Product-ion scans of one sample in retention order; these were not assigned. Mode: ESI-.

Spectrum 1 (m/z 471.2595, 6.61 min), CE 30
-----
> 59.0138;1000
> 65.3535;347
> 72.7419;293
> 116.0359;380
> 242.5718;316
> 284.3807;378
-----

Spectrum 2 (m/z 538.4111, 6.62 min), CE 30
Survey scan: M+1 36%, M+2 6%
-----
> 99.0087;1000
-----

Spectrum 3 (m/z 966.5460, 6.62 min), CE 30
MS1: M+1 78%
-----
> 141.0168;1000
> 301.2180;53
-----

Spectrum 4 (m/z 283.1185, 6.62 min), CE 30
-----
> 282.2519;11
> 283.1976;10
> 283.2642;1000
> 283.3469;8
-----

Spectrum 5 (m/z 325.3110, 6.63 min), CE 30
-----
> 109.1079;83
> 217.9275;78
> 281.2493;109
> 325.3138;1000
-----

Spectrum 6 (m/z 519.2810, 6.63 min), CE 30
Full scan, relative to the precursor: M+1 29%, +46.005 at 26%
-----
> 59.0139;1000
> 74.0684;416
> 74.9714;263
> 97.0661;345
> 122.9154;276
> 195.2245;316
> 452.4229;264
-----

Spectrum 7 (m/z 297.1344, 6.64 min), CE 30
-----
> 59.0141;1000
> 297.1319;655
-----

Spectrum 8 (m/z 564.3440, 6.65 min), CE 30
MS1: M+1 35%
-----
> 62.7055;52
> 353.9099;8
> 564.3447;1000
-----

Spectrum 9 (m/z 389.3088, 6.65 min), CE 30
-----
> 59.0138;1000
> 61.6267;49
> 61.8345;50
> 78.8540;48
> 175.6554;54
> 242.0314;47
-----

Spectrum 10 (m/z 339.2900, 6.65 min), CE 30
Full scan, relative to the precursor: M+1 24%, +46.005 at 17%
-----
> 73.9822;73
> 76.0672;78
> 83.9318;86
> 339.2867;1000
-----

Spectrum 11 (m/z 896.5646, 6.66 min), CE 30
-----
> 112.7556;205
> 114.5885;222
> 210.4814;233
> 281.2472;1000
> 315.1972;277
> 434.6306;190
> 506.3279;231
-----

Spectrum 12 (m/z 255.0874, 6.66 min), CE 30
-----
> 255.1238;11
> 255.1607;15
> 255.1970;129
> 255.2325;1000
> 255.2604;14
-----

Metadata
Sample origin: Caenorhabditis elegans
Acquired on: Thermo Orbitrap ID-X Tribrid
Method: negative mode lipidomics, C18
Medium: NGM plates with OP50, 51 mM NaCl
Time: day 1 adult
Material: whole worms (day 1 adults)
Genotype: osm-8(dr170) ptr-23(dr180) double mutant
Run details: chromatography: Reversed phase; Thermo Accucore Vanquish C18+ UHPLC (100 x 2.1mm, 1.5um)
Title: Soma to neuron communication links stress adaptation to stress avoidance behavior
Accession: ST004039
